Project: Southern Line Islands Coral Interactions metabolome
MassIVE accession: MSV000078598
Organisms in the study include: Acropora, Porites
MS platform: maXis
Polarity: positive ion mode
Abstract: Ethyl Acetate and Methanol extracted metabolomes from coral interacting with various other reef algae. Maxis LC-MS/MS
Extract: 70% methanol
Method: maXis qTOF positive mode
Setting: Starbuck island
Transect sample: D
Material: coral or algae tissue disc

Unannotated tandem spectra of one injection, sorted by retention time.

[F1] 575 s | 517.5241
Mz 107.9732 Int 20
Mz 123.0555 Int 20
Mz 145.0787 Int 24
Mz 227.0065 Int 23
Mz 263.1849 Int 25
Mz 267.1846 Int 22
Mz 455.4412 Int 29
Mz 457.4473 Int 45
Mz 514.5866 Int 27
Mz 515.3560 Int 27
Mz 515.4091 Int 40
Mz 515.4971 Int 70
Mz 515.5972 Int 33
Mz 517.5246 Int 100

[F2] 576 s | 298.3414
Mz 135.1286 Int 21
Mz 168.9992 Int 21
Mz 184.9172 Int 22
Mz 203.1351 Int 25
Mz 258.3028 Int 25
Mz 264.2839 Int 5
Mz 269.1893 Int 23
Mz 280.3293 Int 51
Mz 281.3379 Int 21
Mz 296.3324 Int 17
Mz 298.3396 Int 100

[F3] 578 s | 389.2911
Mz 121.0391 Int 10
Mz 123.0997 Int 9
Mz 149.0396 Int 9
Mz 152.1318 Int 11
Mz 169.1002 Int 9
Mz 256.2499 Int 11
Mz 261.1674 Int 9
Mz 263.1558 Int 10
Mz 275.1525 Int 10
Mz 293.1578 Int 10
Mz 341.1986 Int 10
Mz 387.2470 Int 16
Mz 387.2834 Int 23
Mz 389.2904 Int 100

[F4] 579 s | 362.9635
Mz 115.0770 Int 21
Mz 149.1076 Int 23
Mz 158.9786 Int 89
Mz 173.1280 Int 27
Mz 183.0480 Int 19
Mz 205.1400 Int 23
Mz 249.2048 Int 21
Mz 271.1851 Int 21
Mz 285.1702 Int 23
Mz 306.2024 Int 23
Mz 307.1541 Int 21
Mz 361.2387 Int 53
Mz 361.2673 Int 48
Mz 361.3102 Int 100

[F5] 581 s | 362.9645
Mz 113.0723 Int 19
Mz 153.0612 Int 21
Mz 158.9812 Int 37
Mz 191.0867 Int 28
Mz 197.1012 Int 18
Mz 226.9746 Int 32
Mz 235.1544 Int 28
Mz 277.2066 Int 33
Mz 310.9330 Int 19
Mz 360.3112 Int 22
Mz 361.2069 Int 19
Mz 361.2263 Int 21
Mz 361.2717 Int 78
Mz 361.3064 Int 100

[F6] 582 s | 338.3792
Mz 107.1122 Int 25
Mz 110.1138 Int 26
Mz 111.1271 Int 24
Mz 121.1201 Int 29
Mz 128.0781 Int 31
Mz 142.1402 Int 30
Mz 149.0714 Int 25
Mz 149.1564 Int 31
Mz 166.1088 Int 27
Mz 245.1333 Int 22
Mz 260.1853 Int 28
Mz 278.1700 Int 25
Mz 278.2132 Int 27
Mz 338.3790 Int 100

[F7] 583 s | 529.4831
Mz 192.2005 Int 31
Mz 195.0616 Int 34
Mz 251.1249 Int 37
Mz 463.4074 Int 40
Mz 490.5913 Int 38
Mz 508.6134 Int 34
Mz 516.9601 Int 35
Mz 520.3826 Int 33
Mz 526.4113 Int 31
Mz 526.9208 Int 38
Mz 527.3431 Int 100
Mz 527.4771 Int 39
Mz 527.5143 Int 51
Mz 529.4903 Int 99

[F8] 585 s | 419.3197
Mz 95.0236 Int 18
Mz 122.0708 Int 31
Mz 123.0587 Int 22
Mz 123.0754 Int 22
Mz 153.0699 Int 18
Mz 193.1061 Int 18
Mz 251.1458 Int 20
Mz 327.2192 Int 19
Mz 332.2612 Int 22
Mz 343.1906 Int 18
Mz 346.2505 Int 20
Mz 417.2949 Int 30
Mz 417.4122 Int 47
Mz 419.3205 Int 100

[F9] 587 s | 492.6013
Mz 205.0688 Int 17
Mz 211.1734 Int 16
Mz 242.3076 Int 21
Mz 250.1374 Int 15
Mz 277.1834 Int 13
Mz 319.2550 Int 18
Mz 403.3555 Int 13
Mz 407.2881 Int 13
Mz 484.4680 Int 15
Mz 490.3614 Int 22
Mz 490.4408 Int 19
Mz 490.4809 Int 17
Mz 490.5840 Int 52
Mz 492.6012 Int 100

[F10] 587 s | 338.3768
Mz 121.1163 Int 14
Mz 123.1240 Int 14
Mz 149.1514 Int 15
Mz 170.7972 Int 17
Mz 171.1277 Int 15
Mz 177.1556 Int 20
Mz 193.1005 Int 16
Mz 239.0745 Int 13
Mz 242.1403 Int 14
Mz 249.1279 Int 15
Mz 282.3470 Int 16
Mz 321.1697 Int 16
Mz 321.2875 Int 16
Mz 338.3755 Int 100

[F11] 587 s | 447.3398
Mz 107.9773 Int 19
Mz 123.0606 Int 15
Mz 123.0878 Int 13
Mz 179.0077 Int 14
Mz 182.1228 Int 12
Mz 193.0950 Int 13
Mz 222.1653 Int 12
Mz 249.1373 Int 17
Mz 357.7257 Int 13
Mz 445.3207 Int 23
Mz 445.3703 Int 35
Mz 445.4145 Int 37
Mz 445.4631 Int 14
Mz 447.3401 Int 100

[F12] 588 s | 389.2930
Mz 108.0911 Int 15
Mz 111.0182 Int 19
Mz 142.1757 Int 14
Mz 158.9229 Int 14
Mz 184.9055 Int 29
Mz 192.8517 Int 14
Mz 205.1144 Int 15
Mz 249.1310 Int 15
Mz 251.1552 Int 19
Mz 301.1902 Int 16
Mz 331.2196 Int 22
Mz 348.3018 Int 19
Mz 387.2736 Int 16
Mz 389.2910 Int 100

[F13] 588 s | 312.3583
Mz 52.9111 Int 27
Mz 102.0404 Int 22
Mz 103.1270 Int 28
Mz 107.0980 Int 25
Mz 111.0895 Int 20
Mz 149.1417 Int 23
Mz 200.1110 Int 24
Mz 217.1445 Int 19
Mz 239.1668 Int 24
Mz 242.1744 Int 21
Mz 242.2766 Int 26
Mz 268.2985 Int 20
Mz 295.3548 Int 24
Mz 312.3591 Int 100

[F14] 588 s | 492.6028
Mz 107.1001 Int 37
Mz 123.1107 Int 38
Mz 123.1306 Int 32
Mz 177.1450 Int 33
Mz 211.1126 Int 35
Mz 223.1186 Int 32
Mz 244.8269 Int 39
Mz 341.1729 Int 33
Mz 403.2863 Int 37
Mz 403.3584 Int 85
Mz 489.4569 Int 44
Mz 490.4487 Int 39
Mz 490.4772 Int 40
Mz 490.5854 Int 100

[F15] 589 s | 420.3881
Mz 122.0714 Int 100
Mz 139.1282 Int 58
Mz 140.1655 Int 61
Mz 151.1269 Int 57
Mz 183.1611 Int 52
Mz 209.0988 Int 52
Mz 240.3009 Int 52
Mz 259.2473 Int 54
Mz 267.1749 Int 58
Mz 293.1647 Int 60
Mz 321.2340 Int 56
Mz 417.3462 Int 95
Mz 418.2984 Int 65
Mz 418.3376 Int 55

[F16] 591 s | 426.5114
Mz 119.0980 Int 25
Mz 153.1400 Int 28
Mz 176.1661 Int 26
Mz 203.2401 Int 25
Mz 226.2774 Int 72
Mz 230.2629 Int 25
Mz 239.1668 Int 25
Mz 251.1567 Int 25
Mz 254.3057 Int 55
Mz 258.3028 Int 35
Mz 396.2832 Int 25
Mz 408.4855 Int 34
Mz 424.3162 Int 35
Mz 426.5116 Int 100

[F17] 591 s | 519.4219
Mz 151.0926 Int 28
Mz 271.2965 Int 31
Mz 277.2107 Int 29
Mz 324.2161 Int 26
Mz 407.2879 Int 49
Mz 417.3503 Int 29
Mz 457.4994 Int 29
Mz 459.4690 Int 55
Mz 460.4784 Int 48
Mz 516.4938 Int 43
Mz 517.3702 Int 34
Mz 517.4370 Int 100
Mz 517.5084 Int 84
Mz 519.4206 Int 93

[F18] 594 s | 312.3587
Mz 89.0551 Int 12
Mz 95.0954 Int 14
Mz 96.0879 Int 11
Mz 112.1261 Int 15
Mz 149.1460 Int 16
Mz 151.1293 Int 16
Mz 163.1028 Int 15
Mz 171.1147 Int 16
Mz 196.1327 Int 13
Mz 210.1074 Int 11
Mz 210.1536 Int 11
Mz 219.1937 Int 11
Mz 268.2007 Int 15
Mz 312.3598 Int 100

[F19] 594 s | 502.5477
Mz 158.9806 Int 94
Mz 179.2067 Int 73
Mz 184.9163 Int 54
Mz 252.8976 Int 62
Mz 273.2145 Int 66
Mz 305.1724 Int 54
Mz 337.1517 Int 58
Mz 369.2043 Int 54
Mz 373.1849 Int 59
Mz 403.3595 Int 62
Mz 415.3603 Int 54
Mz 467.8646 Int 64
Mz 500.5687 Int 100
Mz 502.5416 Int 76

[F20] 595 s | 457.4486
Mz 124.0955 Int 32
Mz 135.0708 Int 27
Mz 149.1441 Int 30
Mz 165.1965 Int 30
Mz 169.1416 Int 28
Mz 185.1004 Int 27
Mz 205.1343 Int 28
Mz 253.0546 Int 28
Mz 319.1931 Int 33
Mz 323.1668 Int 32
Mz 348.2312 Int 28
Mz 414.2980 Int 29
Mz 436.5309 Int 28
Mz 457.4505 Int 100

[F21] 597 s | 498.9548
Mz 158.9810 Int 32
Mz 163.0164 Int 8
Mz 207.1663 Int 8
Mz 226.9750 Int 100
Mz 227.9862 Int 9
Mz 283.1268 Int 9
Mz 417.4478 Int 8
Mz 467.3567 Int 7
Mz 495.8759 Int 7
Mz 496.3531 Int 15
Mz 496.3854 Int 16
Mz 496.8755 Int 12
Mz 497.3471 Int 11
Mz 497.4491 Int 10

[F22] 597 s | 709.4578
Mz 139.0296 Int 59
Mz 158.9799 Int 79
Mz 177.1079 Int 81
Mz 205.1115 Int 69
Mz 222.1000 Int 62
Mz 226.9754 Int 78
Mz 228.1776 Int 59
Mz 254.1037 Int 73
Mz 289.1265 Int 56
Mz 362.9616 Int 100
Mz 410.4743 Int 58
Mz 707.5297 Int 94
Mz 707.5740 Int 57
Mz 709.4598 Int 91

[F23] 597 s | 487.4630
Mz 205.1771 Int 13
Mz 242.3076 Int 13
Mz 255.3140 Int 12
Mz 263.1558 Int 15
Mz 263.1881 Int 14
Mz 269.1730 Int 12
Mz 275.2647 Int 12
Mz 359.2538 Int 13
Mz 363.3191 Int 13
Mz 397.3657 Int 12
Mz 431.2736 Int 12
Mz 484.5862 Int 51
Mz 485.4324 Int 24
Mz 487.4631 Int 100

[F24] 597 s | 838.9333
Mz 122.1057 Int 23
Mz 226.9703 Int 56
Mz 294.9706 Int 24
Mz 355.1028 Int 32
Mz 362.9630 Int 62
Mz 374.3817 Int 23
Mz 430.9616 Int 100
Mz 493.2925 Int 25
Mz 498.9643 Int 58
Mz 502.5481 Int 31
Mz 508.7160 Int 27
Mz 643.8995 Int 24
Mz 649.5281 Int 23
Mz 836.5525 Int 23

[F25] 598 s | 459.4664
Mz 109.1075 Int 9
Mz 137.1491 Int 10
Mz 140.0595 Int 10
Mz 149.0760 Int 11
Mz 171.1277 Int 11
Mz 235.1544 Int 14
Mz 259.1404 Int 10
Mz 275.1591 Int 10
Mz 289.1671 Int 16
Mz 389.2897 Int 10
Mz 393.2455 Int 11
Mz 457.3679 Int 10
Mz 457.4550 Int 47
Mz 459.4671 Int 100

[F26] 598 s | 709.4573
Mz 71.9510 Int 40
Mz 98.1160 Int 43
Mz 187.1479 Int 48
Mz 220.1200 Int 39
Mz 226.9896 Int 52
Mz 257.1876 Int 39
Mz 308.9322 Int 50
Mz 368.4360 Int 56
Mz 603.4133 Int 42
Mz 648.5089 Int 40
Mz 673.4495 Int 40
Mz 690.6396 Int 40
Mz 707.0458 Int 39
Mz 709.4679 Int 100

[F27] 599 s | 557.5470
Mz 207.1204 Int 12
Mz 216.9442 Int 31
Mz 226.9770 Int 13
Mz 307.1854 Int 12
Mz 403.3875 Int 12
Mz 489.4294 Int 12
Mz 498.3311 Int 23
Mz 554.4273 Int 25
Mz 554.8813 Int 12
Mz 554.9417 Int 19
Mz 555.4235 Int 18
Mz 555.5283 Int 44
Mz 555.9321 Int 16
Mz 557.5465 Int 100

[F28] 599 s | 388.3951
Mz 121.1136 Int 72
Mz 131.0164 Int 69
Mz 138.1509 Int 73
Mz 140.1019 Int 69
Mz 154.0404 Int 67
Mz 185.0029 Int 81
Mz 192.0868 Int 67
Mz 233.1412 Int 70
Mz 275.1558 Int 100
Mz 276.2200 Int 69
Mz 283.1771 Int 67
Mz 303.2635 Int 79
Mz 341.2328 Int 69
Mz 345.2624 Int 70

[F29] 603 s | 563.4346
Mz 139.0907 Int 13
Mz 158.9787 Int 28
Mz 226.9750 Int 100
Mz 282.3458 Int 15
Mz 318.2017 Int 13
Mz 520.6389 Int 22
Mz 521.6392 Int 16
Mz 560.4481 Int 13
Mz 561.4235 Int 14
Mz 561.4771 Int 16
Mz 561.4936 Int 22
Mz 561.5224 Int 15
Mz 561.5729 Int 28
Mz 563.4340 Int 70

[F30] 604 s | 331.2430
Mz 108.0927 Int 29
Mz 123.0993 Int 21
Mz 131.0206 Int 23
Mz 133.1159 Int 21
Mz 137.1138 Int 27
Mz 170.8491 Int 27
Mz 184.1376 Int 25
Mz 197.0984 Int 25
Mz 199.0454 Int 25
Mz 261.1776 Int 21
Mz 265.1395 Int 22
Mz 273.1777 Int 24
Mz 273.2053 Int 23
Mz 331.2464 Int 100

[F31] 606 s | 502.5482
Mz 193.1046 Int 15
Mz 226.9720 Int 20
Mz 227.9745 Int 18
Mz 269.1514 Int 17
Mz 351.2138 Int 15
Mz 357.2715 Int 21
Mz 437.2765 Int 19
Mz 443.3878 Int 17
Mz 445.3212 Int 17
Mz 445.4071 Int 19
Mz 499.4427 Int 17
Mz 500.5008 Int 28
Mz 500.5746 Int 59
Mz 502.5431 Int 100

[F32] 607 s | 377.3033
Mz 91.0111 Int 43
Mz 148.1408 Int 45
Mz 189.1450 Int 48
Mz 196.0198 Int 41
Mz 221.1354 Int 44
Mz 223.1183 Int 46
Mz 237.1745 Int 44
Mz 263.1991 Int 42
Mz 315.2274 Int 41
Mz 319.2399 Int 47
Mz 331.1857 Int 48
Mz 331.3053 Int 42
Mz 375.2873 Int 100
Mz 377.3043 Int 91

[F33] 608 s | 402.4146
Mz 132.0956 Int 34
Mz 133.0967 Int 19
Mz 134.1118 Int 22
Mz 150.1053 Int 100
Mz 151.1064 Int 24
Mz 176.0622 Int 18
Mz 203.1255 Int 17
Mz 216.1473 Int 18
Mz 249.1391 Int 18
Mz 275.1147 Int 20
Mz 359.2614 Int 25
Mz 377.0959 Int 23
Mz 400.3488 Int 20
Mz 402.4143 Int 27

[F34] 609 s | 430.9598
Mz 123.0965 Int 15
Mz 151.0842 Int 14
Mz 158.9779 Int 100
Mz 177.1066 Int 15
Mz 191.1249 Int 17
Mz 203.1648 Int 14
Mz 215.2172 Int 14
Mz 226.9765 Int 39
Mz 252.1638 Int 17
Mz 311.3269 Int 13
Mz 345.3024 Int 14
Mz 428.3488 Int 22
Mz 429.2853 Int 19
Mz 429.3395 Int 28

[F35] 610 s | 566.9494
Mz 95.8727 Int 14
Mz 158.9769 Int 29
Mz 226.9724 Int 100
Mz 227.9776 Int 19
Mz 284.3351 Int 14
Mz 362.9674 Int 14
Mz 520.6302 Int 27
Mz 521.6319 Int 26
Mz 521.6736 Int 16
Mz 549.6282 Int 19
Mz 563.4416 Int 17
Mz 563.9236 Int 27
Mz 564.4214 Int 31
Mz 565.4135 Int 27

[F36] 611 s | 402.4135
Mz 105.0797 Int 11
Mz 113.0755 Int 12
Mz 119.0933 Int 12
Mz 120.1047 Int 14
Mz 132.0929 Int 14
Mz 150.1050 Int 100
Mz 173.1473 Int 13
Mz 205.1153 Int 12
Mz 233.1317 Int 11
Mz 313.2239 Int 11
Mz 331.2475 Int 16
Mz 333.3074 Int 14
Mz 345.2788 Int 15
Mz 402.4110 Int 37

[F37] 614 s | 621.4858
Mz 240.8560 Int 35
Mz 267.2105 Int 38
Mz 272.7146 Int 36
Mz 361.3354 Int 38
Mz 458.4573 Int 35
Mz 509.3002 Int 36
Mz 556.9617 Int 35
Mz 618.5163 Int 48
Mz 618.5927 Int 49
Mz 619.3168 Int 47
Mz 619.4456 Int 63
Mz 619.4890 Int 100
Mz 619.5563 Int 35
Mz 619.6041 Int 61

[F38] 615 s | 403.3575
Mz 106.0867 Int 79
Mz 133.0085 Int 76
Mz 146.1023 Int 81
Mz 184.9121 Int 79
Mz 201.1671 Int 83
Mz 255.1547 Int 78
Mz 258.1330 Int 98
Mz 261.1604 Int 95
Mz 305.1382 Int 83
Mz 313.2302 Int 79
Mz 317.2942 Int 79
Mz 347.2691 Int 79
Mz 401.2871 Int 90
Mz 401.3627 Int 100

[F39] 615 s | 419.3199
Mz 113.0760 Int 45
Mz 123.0552 Int 44
Mz 127.1403 Int 45
Mz 201.1418 Int 44
Mz 205.1904 Int 47
Mz 208.1463 Int 51
Mz 235.1694 Int 47
Mz 335.2746 Int 54
Mz 338.2773 Int 49
Mz 349.2339 Int 51
Mz 361.2916 Int 91
Mz 371.2958 Int 100
Mz 417.3075 Int 75
Mz 417.3531 Int 59

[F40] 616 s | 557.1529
Mz 158.9862 Int 52
Mz 216.9532 Int 64
Mz 226.9854 Int 100
Mz 408.3927 Int 51
Mz 457.3439 Int 53
Mz 497.5043 Int 62
Mz 499.5309 Int 67
Mz 554.4696 Int 75
Mz 554.5494 Int 90
Mz 554.6587 Int 61
Mz 555.4114 Int 56
Mz 555.4509 Int 61
Mz 555.4893 Int 77
Mz 555.5333 Int 59

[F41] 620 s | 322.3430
Mz 109.1165 Int 66
Mz 122.1132 Int 100
Mz 165.0727 Int 79
Mz 165.1034 Int 72
Mz 175.1654 Int 83
Mz 177.1468 Int 69
Mz 184.9967 Int 74
Mz 189.1867 Int 69
Mz 237.1424 Int 71
Mz 254.3196 Int 79
Mz 261.1868 Int 66
Mz 263.1980 Int 72
Mz 285.3152 Int 84
Mz 303.1805 Int 72

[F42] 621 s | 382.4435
Mz 109.1116 Int 13
Mz 116.1193 Int 8
Mz 123.1310 Int 8
Mz 127.1248 Int 10
Mz 130.9777 Int 8
Mz 133.1185 Int 9
Mz 153.1449 Int 9
Mz 154.1738 Int 10
Mz 158.1691 Int 100
Mz 159.1745 Int 14
Mz 172.1829 Int 18
Mz 294.3621 Int 10
Mz 380.3206 Int 9
Mz 382.4440 Int 59

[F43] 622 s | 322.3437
Mz 121.1102 Int 17
Mz 181.0660 Int 20
Mz 183.8487 Int 15
Mz 190.9079 Int 18
Mz 203.1238 Int 17
Mz 229.8764 Int 17
Mz 249.2065 Int 15
Mz 253.1686 Int 15
Mz 263.1865 Int 20
Mz 264.1869 Int 21
Mz 284.2264 Int 21
Mz 301.1729 Int 18
Mz 316.3297 Int 16
Mz 322.3427 Int 100

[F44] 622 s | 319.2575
Mz 73.9930 Int 75
Mz 95.0702 Int 81
Mz 111.0895 Int 73
Mz 122.1167 Int 92
Mz 154.1071 Int 81
Mz 179.1561 Int 90
Mz 184.9028 Int 85
Mz 186.1445 Int 73
Mz 190.1798 Int 75
Mz 230.2206 Int 92
Mz 259.1512 Int 77
Mz 261.1760 Int 100
Mz 290.0478 Int 75
Mz 303.1693 Int 92

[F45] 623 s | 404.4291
Mz 123.0950 Int 27
Mz 133.1048 Int 27
Mz 195.0832 Int 29
Mz 201.1598 Int 28
Mz 208.0927 Int 27
Mz 249.1794 Int 30
Mz 267.1489 Int 29
Mz 267.1814 Int 28
Mz 285.2072 Int 29
Mz 305.2141 Int 27
Mz 331.2420 Int 42
Mz 345.2771 Int 36
Mz 361.3073 Int 27
Mz 402.4500 Int 100

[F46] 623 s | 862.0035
Mz 152.0802 Int 4
Mz 205.9305 Int 4
Mz 323.3601 Int 4
Mz 355.6807 Int 5
Mz 379.3353 Int 4
Mz 382.4439 Int 100
Mz 383.4477 Int 38
Mz 384.4543 Int 4
Mz 385.2234 Int 4
Mz 430.9603 Int 6
Mz 478.8379 Int 4
Mz 739.4666 Int 4
Mz 799.6124 Int 6
Mz 859.7483 Int 7

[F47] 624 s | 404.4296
Mz 130.0032 Int 57
Mz 135.0130 Int 36
Mz 135.0685 Int 37
Mz 150.1083 Int 43
Mz 235.1605 Int 40
Mz 251.1584 Int 47
Mz 263.2333 Int 39
Mz 293.2328 Int 39
Mz 313.2316 Int 46
Mz 345.1995 Int 55
Mz 347.2113 Int 42
Mz 348.2460 Int 42
Mz 348.2869 Int 40
Mz 402.4551 Int 100

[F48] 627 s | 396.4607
Mz 142.1482 Int 69
Mz 147.0283 Int 62
Mz 150.9985 Int 81
Mz 158.9820 Int 69
Mz 198.1501 Int 61
Mz 238.9333 Int 69
Mz 239.1224 Int 72
Mz 243.1143 Int 70
Mz 251.1938 Int 73
Mz 284.3337 Int 100
Mz 285.3468 Int 85
Mz 299.2331 Int 62
Mz 337.2458 Int 62
Mz 360.3124 Int 72

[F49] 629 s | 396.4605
Mz 135.0931 Int 20
Mz 142.1441 Int 21
Mz 151.1661 Int 24
Mz 172.1864 Int 56
Mz 180.1024 Int 20
Mz 185.1458 Int 22
Mz 221.1513 Int 21
Mz 263.2040 Int 23
Mz 284.3248 Int 66
Mz 285.3299 Int 46
Mz 294.1298 Int 22
Mz 347.3405 Int 22
Mz 394.4591 Int 21
Mz 396.4639 Int 100

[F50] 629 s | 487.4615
Mz 158.9812 Int 25
Mz 163.0970 Int 22
Mz 177.1549 Int 24
Mz 253.1683 Int 20
Mz 285.2069 Int 21
Mz 319.1931 Int 20
Mz 321.2233 Int 24
Mz 386.7528 Int 20
Mz 400.4033 Int 21
Mz 431.2577 Int 31
Mz 485.3480 Int 29
Mz 485.4446 Int 21
Mz 485.4590 Int 20
Mz 487.4621 Int 100

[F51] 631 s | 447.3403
Mz 121.0742 Int 36
Mz 158.9856 Int 47
Mz 183.0924 Int 40
Mz 193.1104 Int 36
Mz 229.1431 Int 43
Mz 261.1416 Int 64
Mz 304.3415 Int 47
Mz 333.2566 Int 46
Mz 389.2848 Int 51
Mz 390.1797 Int 46
Mz 402.3835 Int 40
Mz 445.3063 Int 100
Mz 445.3434 Int 58
Mz 445.4008 Int 93

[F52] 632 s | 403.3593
Mz 124.1133 Int 43
Mz 125.1164 Int 34
Mz 149.1544 Int 40
Mz 165.1130 Int 34
Mz 215.1713 Int 34
Mz 242.8000 Int 43
Mz 271.1295 Int 37
Mz 292.2219 Int 36
Mz 341.2553 Int 36
Mz 346.1928 Int 41
Mz 347.3011 Int 46
Mz 388.2790 Int 55
Mz 401.2914 Int 46
Mz 401.3543 Int 100

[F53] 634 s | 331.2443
Mz 95.0944 Int 44
Mz 105.0840 Int 54
Mz 117.0062 Int 47
Mz 138.0480 Int 57
Mz 140.0995 Int 53
Mz 151.0146 Int 56
Mz 163.0983 Int 46
Mz 216.1359 Int 49
Mz 219.1782 Int 58
Mz 263.1707 Int 51
Mz 273.1292 Int 46
Mz 274.2163 Int 100
Mz 277.1842 Int 64
Mz 300.1941 Int 51

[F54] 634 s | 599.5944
Mz 123.0981 Int 47
Mz 226.9862 Int 100
Mz 243.9772 Int 62
Mz 331.1723 Int 46
Mz 353.2664 Int 45
Mz 385.2741 Int 47
Mz 435.3435 Int 44
Mz 502.9532 Int 46
Mz 542.5766 Int 68
Mz 558.3846 Int 46
Mz 558.6476 Int 71
Mz 597.5233 Int 47
Mz 597.5679 Int 68
Mz 597.6122 Int 76

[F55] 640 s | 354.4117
Mz 97.1192 Int 92
Mz 103.1093 Int 87
Mz 116.1264 Int 75
Mz 124.0631 Int 81
Mz 126.1447 Int 77
Mz 130.0578 Int 77
Mz 163.1403 Int 71
Mz 187.0933 Int 83
Mz 217.1245 Int 73
Mz 237.1865 Int 77
Mz 254.2321 Int 90
Mz 271.3344 Int 89
Mz 316.3398 Int 100
Mz 337.4108 Int 87

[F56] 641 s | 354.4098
Mz 98.1083 Int 66
Mz 109.1184 Int 81
Mz 112.1267 Int 39
Mz 114.1103 Int 49
Mz 116.1216 Int 39
Mz 137.1083 Int 40
Mz 225.1217 Int 47
Mz 278.1837 Int 44
Mz 284.3353 Int 100
Mz 304.1743 Int 54
Mz 306.7033 Int 42
Mz 318.8724 Int 43
Mz 324.9579 Int 40
Mz 336.3946 Int 43

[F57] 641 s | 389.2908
Mz 97.0799 Int 47
Mz 111.0938 Int 48
Mz 134.0513 Int 52
Mz 137.1153 Int 48
Mz 237.1373 Int 50
Mz 252.1732 Int 51
Mz 257.1538 Int 47
Mz 331.3058 Int 55
Mz 333.3248 Int 55
Mz 341.2426 Int 56
Mz 345.2548 Int 48
Mz 354.7954 Int 58
Mz 387.2938 Int 100
Mz 387.3411 Int 88

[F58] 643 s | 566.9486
Mz 111.1367 Int 7
Mz 158.9851 Int 40
Mz 166.1129 Int 6
Mz 195.1359 Int 6
Mz 202.8203 Int 7
Mz 219.1056 Int 7
Mz 226.9838 Int 100
Mz 283.3296 Int 6
Mz 491.1625 Int 7
Mz 520.6486 Int 9
Mz 563.4573 Int 7
Mz 564.4586 Int 17
Mz 564.6890 Int 8
Mz 565.4264 Int 9

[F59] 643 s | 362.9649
Mz 139.1364 Int 15
Mz 158.9875 Int 96
Mz 159.0249 Int 17
Mz 193.1142 Int 17
Mz 226.9864 Int 30
Mz 249.1515 Int 16
Mz 251.1205 Int 15
Mz 303.2426 Int 17
Mz 304.2539 Int 15
Mz 308.2388 Int 19
Mz 360.2610 Int 23
Mz 360.4123 Int 15
Mz 361.2228 Int 19
Mz 361.3204 Int 100

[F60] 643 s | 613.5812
Mz 117.1064 Int 47
Mz 141.0872 Int 53
Mz 179.1822 Int 65
Mz 193.1473 Int 48
Mz 195.1637 Int 58
Mz 277.1785 Int 61
Mz 279.1652 Int 55
Mz 305.2268 Int 49
Mz 343.1865 Int 49
Mz 371.2665 Int 48
Mz 391.2952 Int 50
Mz 430.9816 Int 50
Mz 611.4528 Int 57
Mz 611.6180 Int 100

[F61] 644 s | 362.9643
Mz 134.0072 Int 11
Mz 158.9857 Int 79
Mz 171.1293 Int 14
Mz 191.0751 Int 12
Mz 216.9480 Int 11
Mz 223.1261 Int 13
Mz 226.9802 Int 20
Mz 251.1685 Int 14
Mz 297.0369 Int 16
Mz 317.2494 Int 20
Mz 360.3132 Int 23
Mz 361.2117 Int 20
Mz 361.2816 Int 78
Mz 361.3194 Int 100

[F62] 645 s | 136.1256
Mz 94.0769 Int 24
Mz 106.0779 Int 45
Mz 107.0750 Int 23
Mz 108.0765 Int 10
Mz 119.0916 Int 18
Mz 120.0975 Int 20
Mz 121.1043 Int 100
Mz 122.0947 Int 22
Mz 122.1009 Int 20
Mz 122.1107 Int 17
Mz 122.1175 Int 23
Mz 122.1345 Int 9
Mz 134.1244 Int 23
Mz 136.1282 Int 13

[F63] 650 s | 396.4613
Mz 97.1154 Int 13
Mz 98.1112 Int 12
Mz 154.1773 Int 12
Mz 172.1922 Int 100
Mz 172.2206 Int 9
Mz 173.1935 Int 18
Mz 174.2072 Int 8
Mz 186.2128 Int 14
Mz 191.0053 Int 7
Mz 256.2995 Int 8
Mz 269.1423 Int 8
Mz 295.0514 Int 8
Mz 307.1917 Int 7
Mz 336.2420 Int 7

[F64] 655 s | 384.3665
Mz 109.1124 Int 94
Mz 123.0610 Int 84
Mz 126.0845 Int 86
Mz 140.0962 Int 76
Mz 165.0780 Int 84
Mz 187.1174 Int 90
Mz 193.1056 Int 78
Mz 200.1388 Int 82
Mz 261.1743 Int 76
Mz 327.2603 Int 92
Mz 343.2623 Int 80
Mz 344.1701 Int 82
Mz 359.1935 Int 78
Mz 369.1835 Int 100

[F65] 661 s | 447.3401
Mz 107.9799 Int 28
Mz 109.0824 Int 37
Mz 123.0555 Int 30
Mz 183.1078 Int 28
Mz 235.1616 Int 32
Mz 249.9938 Int 28
Mz 271.1898 Int 30
Mz 291.1998 Int 48
Mz 311.1210 Int 30
Mz 333.2874 Int 33
Mz 360.3268 Int 35
Mz 363.2040 Int 32
Mz 445.3042 Int 58
Mz 445.4135 Int 100

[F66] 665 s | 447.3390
Mz 123.0545 Int 7
Mz 124.0979 Int 8
Mz 133.0720 Int 9
Mz 177.1102 Int 9
Mz 223.1156 Int 8
Mz 291.2562 Int 11
Mz 357.2862 Int 8
Mz 403.2728 Int 9
Mz 429.3179 Int 8
Mz 445.2955 Int 16
Mz 445.3399 Int 20
Mz 445.3839 Int 16
Mz 445.4192 Int 24
Mz 447.3447 Int 100

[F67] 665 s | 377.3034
Mz 117.0879 Int 48
Mz 123.0549 Int 52
Mz 137.0763 Int 54
Mz 137.1485 Int 50
Mz 158.9852 Int 48
Mz 184.1265 Int 51
Mz 195.1219 Int 77
Mz 210.1043 Int 59
Mz 234.7821 Int 52
Mz 251.1513 Int 53
Mz 309.2091 Int 48
Mz 361.2400 Int 54
Mz 375.2202 Int 81
Mz 375.2809 Int 100

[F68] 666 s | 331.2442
Mz 79.0228 Int 16
Mz 95.0887 Int 13
Mz 123.1307 Int 16
Mz 166.1484 Int 13
Mz 184.1338 Int 14
Mz 195.1156 Int 17
Mz 197.1421 Int 17
Mz 223.1652 Int 16
Mz 229.1337 Int 14
Mz 261.1665 Int 16
Mz 273.1775 Int 18
Mz 274.2774 Int 13
Mz 292.1628 Int 14
Mz 331.2429 Int 100

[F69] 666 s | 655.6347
Mz 122.1098 Int 30
Mz 143.1303 Int 19
Mz 158.9851 Int 33
Mz 211.1319 Int 19
Mz 298.2810 Int 21
Mz 311.2202 Int 20
Mz 388.2134 Int 23
Mz 405.9778 Int 20
Mz 437.3336 Int 22
Mz 492.5987 Int 26
Mz 567.5658 Int 21
Mz 637.5971 Int 22
Mz 653.6176 Int 34
Mz 655.6385 Int 100

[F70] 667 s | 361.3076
Mz 90.9860 Int 36
Mz 104.9792 Int 35
Mz 119.0986 Int 39
Mz 121.1098 Int 41
Mz 122.9811 Int 34
Mz 158.9785 Int 100
Mz 160.9980 Int 43
Mz 210.1402 Int 37
Mz 273.1797 Int 70
Mz 283.1617 Int 38
Mz 289.2024 Int 41
Mz 305.2121 Int 50
Mz 313.2363 Int 37
Mz 317.2950 Int 37

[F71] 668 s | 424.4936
Mz 111.1278 Int 43
Mz 125.1137 Int 45
Mz 153.0275 Int 42
Mz 172.1864 Int 76
Mz 177.1512 Int 46
Mz 183.0789 Int 44
Mz 190.1835 Int 42
Mz 195.0786 Int 43
Mz 259.2390 Int 44
Mz 290.3138 Int 50
Mz 311.1698 Int 78
Mz 355.3372 Int 44
Mz 404.4656 Int 42
Mz 422.4812 Int 100

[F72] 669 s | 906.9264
Mz 117.0998 Int 14
Mz 226.9757 Int 34
Mz 268.9977 Int 16
Mz 362.9628 Int 39
Mz 410.4744 Int 15
Mz 430.9637 Int 47
Mz 498.9585 Int 30
Mz 499.9656 Int 20
Mz 522.6523 Int 100
Mz 523.6613 Int 72
Mz 524.6616 Int 18
Mz 566.9446 Int 31
Mz 634.9553 Int 17
Mz 702.7994 Int 15

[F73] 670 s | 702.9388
Mz 204.1786 Int 14
Mz 226.9750 Int 62
Mz 294.9754 Int 24
Mz 362.9670 Int 94
Mz 430.9632 Int 100
Mz 498.9574 Int 18
Mz 699.5328 Int 16
Mz 699.6592 Int 34
Mz 699.6983 Int 22
Mz 700.5367 Int 16
Mz 700.5907 Int 14
Mz 700.6276 Int 13
Mz 700.6637 Int 18
Mz 700.6959 Int 14

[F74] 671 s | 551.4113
Mz 151.1643 Int 39
Mz 158.9775 Int 50
Mz 248.2377 Int 43
Mz 282.3492 Int 51
Mz 283.1349 Int 39
Mz 284.3232 Int 53
Mz 307.1939 Int 54
Mz 445.4359 Int 37
Mz 534.6207 Int 61
Mz 540.9767 Int 39
Mz 548.6361 Int 66
Mz 548.9361 Int 39
Mz 549.4164 Int 41
Mz 551.4135 Int 100

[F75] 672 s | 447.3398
Mz 193.1036 Int 13
Mz 193.1137 Int 9
Mz 251.1189 Int 9
Mz 260.1118 Int 10
Mz 331.2047 Int 9
Mz 359.2982 Int 11
Mz 390.3683 Int 11
Mz 399.2743 Int 10
Mz 445.2139 Int 12
Mz 445.2974 Int 12
Mz 445.3282 Int 18
Mz 445.3790 Int 25
Mz 445.4201 Int 11
Mz 447.3437 Int 100

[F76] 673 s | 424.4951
Mz 121.0772 Int 10
Mz 164.1301 Int 10
Mz 172.1896 Int 15
Mz 193.1030 Int 20
Mz 200.2251 Int 15
Mz 214.2725 Int 9
Mz 228.2551 Int 13
Mz 229.1062 Int 10
Mz 229.2728 Int 10
Mz 235.1195 Int 10
Mz 235.1989 Int 9
Mz 268.2320 Int 10
Mz 422.4160 Int 16
Mz 424.4991 Int 100

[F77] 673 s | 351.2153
Mz 107.0988 Int 42
Mz 123.0940 Int 38
Mz 180.0938 Int 37
Mz 235.1544 Int 48
Mz 283.1828 Int 37
Mz 289.1320 Int 44
Mz 291.1901 Int 53
Mz 292.2406 Int 41
Mz 292.2678 Int 38
Mz 293.1782 Int 42
Mz 306.2430 Int 43
Mz 348.9547 Int 39
Mz 349.2250 Int 100
Mz 351.2128 Int 44

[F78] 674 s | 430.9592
Mz 48.0509 Int 20
Mz 114.1086 Int 23
Mz 133.0830 Int 21
Mz 158.9816 Int 100
Mz 175.0914 Int 21
Mz 226.9766 Int 32
Mz 291.1803 Int 27
Mz 373.4150 Int 23
Mz 375.2891 Int 27
Mz 397.2858 Int 22
Mz 429.2781 Int 37
Mz 429.3134 Int 38
Mz 429.3498 Int 34
Mz 429.3922 Int 36

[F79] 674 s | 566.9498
Mz 151.1625 Int 9
Mz 158.9806 Int 40
Mz 226.9769 Int 100
Mz 227.9806 Int 8
Mz 268.3302 Int 13
Mz 282.3493 Int 13
Mz 284.3269 Int 9
Mz 294.9660 Int 7
Mz 390.3536 Int 7
Mz 563.4352 Int 8
Mz 564.4470 Int 19
Mz 564.6849 Int 8
Mz 565.4284 Int 11
Mz 565.4390 Int 11

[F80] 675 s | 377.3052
Mz 111.0212 Int 30
Mz 111.0527 Int 36
Mz 133.0784 Int 34
Mz 152.0889 Int 30
Mz 174.9834 Int 32
Mz 259.1502 Int 30
Mz 265.1758 Int 30
Mz 275.1252 Int 37
Mz 319.2208 Int 33
Mz 331.2273 Int 32
Mz 359.2928 Int 46
Mz 375.2826 Int 100
Mz 375.3099 Int 52
Mz 377.3097 Int 31

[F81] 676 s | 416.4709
Mz 149.1529 Int 7
Mz 165.1120 Int 8
Mz 193.0958 Int 8
Mz 213.0656 Int 7
Mz 219.1268 Int 7
Mz 241.2236 Int 7
Mz 297.2097 Int 7
Mz 329.2346 Int 8
Mz 331.2711 Int 8
Mz 343.1940 Int 7
Mz 350.2321 Int 7
Mz 359.2535 Int 11
Mz 400.3948 Int 7
Mz 416.4721 Int 100

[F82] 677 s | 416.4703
Mz 127.0455 Int 10
Mz 141.1042 Int 10
Mz 161.1203 Int 10
Mz 199.0222 Int 10
Mz 290.2500 Int 8
Mz 291.8063 Int 10
Mz 307.1574 Int 9
Mz 358.2230 Int 10
Mz 361.2507 Int 8
Mz 361.2772 Int 9
Mz 371.2191 Int 8
Mz 373.2775 Int 14
Mz 401.3438 Int 11
Mz 416.4725 Int 100

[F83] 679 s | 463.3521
Mz 45.0502 Int 11
Mz 164.9428 Int 12
Mz 211.2657 Int 11
Mz 217.1267 Int 11
Mz 217.1824 Int 11
Mz 239.1205 Int 12
Mz 305.2700 Int 11
Mz 335.2196 Int 19
Mz 375.2534 Int 11
Mz 415.8279 Int 13
Mz 460.3638 Int 14
Mz 461.3265 Int 20
Mz 461.4149 Int 27
Mz 463.3508 Int 100

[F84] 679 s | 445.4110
Mz 123.0561 Int 68
Mz 125.0389 Int 48
Mz 125.1124 Int 47
Mz 137.0739 Int 49
Mz 205.1084 Int 50
Mz 205.1882 Int 48
Mz 215.0580 Int 49
Mz 215.1573 Int 51
Mz 291.1562 Int 62
Mz 373.2280 Int 48
Mz 387.2334 Int 56
Mz 443.2884 Int 65
Mz 443.3321 Int 100
Mz 443.3875 Int 64

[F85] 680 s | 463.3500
Mz 109.1152 Int 16
Mz 127.0480 Int 13
Mz 127.9921 Int 14
Mz 202.1575 Int 15
Mz 207.1662 Int 14
Mz 221.1519 Int 13
Mz 329.2395 Int 12
Mz 374.3829 Int 16
Mz 375.3387 Int 13
Mz 460.3935 Int 16
Mz 461.3297 Int 21
Mz 461.3835 Int 19
Mz 461.4238 Int 34
Mz 463.3550 Int 100

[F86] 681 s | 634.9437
Mz 125.1194 Int 12
Mz 226.9763 Int 100
Mz 294.9731 Int 24
Mz 362.9683 Int 61
Mz 395.2714 Int 9
Mz 430.9669 Int 21
Mz 566.4080 Int 9
Mz 631.5364 Int 17
Mz 631.5908 Int 11
Mz 632.1863 Int 13
Mz 632.5302 Int 12
Mz 632.5998 Int 11
Mz 633.1865 Int 17
Mz 633.4186 Int 15

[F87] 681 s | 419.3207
Mz 140.0663 Int 14
Mz 163.1306 Int 13
Mz 293.1724 Int 17
Mz 307.1586 Int 13
Mz 324.2890 Int 13
Mz 349.2412 Int 14
Mz 359.2733 Int 13
Mz 416.4750 Int 31
Mz 417.2929 Int 51
Mz 417.3477 Int 21
Mz 417.3846 Int 15
Mz 417.4214 Int 14
Mz 417.4775 Int 34
Mz 419.3241 Int 100

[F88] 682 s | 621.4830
Mz 150.1504 Int 56
Mz 158.9794 Int 65
Mz 216.9494 Int 63
Mz 226.9755 Int 100
Mz 251.7587 Int 50
Mz 293.1690 Int 78
Mz 293.2083 Int 49
Mz 362.9641 Int 82
Mz 388.1843 Int 50
Mz 603.6520 Int 49
Mz 618.4866 Int 49
Mz 619.4570 Int 73
Mz 619.5154 Int 56
Mz 619.5738 Int 50

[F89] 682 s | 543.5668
Mz 165.1145 Int 40
Mz 293.2088 Int 37
Mz 298.9638 Int 37
Mz 345.2527 Int 35
Mz 363.2668 Int 43
Mz 457.4956 Int 76
Mz 527.5207 Int 46
Mz 540.3822 Int 42
Mz 540.9277 Int 37
Mz 541.3460 Int 56
Mz 541.4182 Int 69
Mz 541.4807 Int 37
Mz 541.5627 Int 76
Mz 543.5712 Int 100

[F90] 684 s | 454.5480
Mz 101.0693 Int 14
Mz 136.0417 Int 13
Mz 158.9832 Int 13
Mz 189.1905 Int 13
Mz 202.2377 Int 14
Mz 226.2781 Int 75
Mz 258.3042 Int 14
Mz 282.1744 Int 14
Mz 336.2953 Int 14
Mz 387.2656 Int 14
Mz 435.2626 Int 14
Mz 437.5350 Int 20
Mz 452.3218 Int 14
Mz 454.5526 Int 100

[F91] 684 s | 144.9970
Mz 103.9679 Int 93
Mz 105.9703 Int 91
Mz 120.0906 Int 31
Mz 121.9809 Int 100
Mz 123.9796 Int 54
Mz 131.9753 Int 75
Mz 132.0827 Int 39
Mz 133.9797 Int 69
Mz 134.1311 Int 23
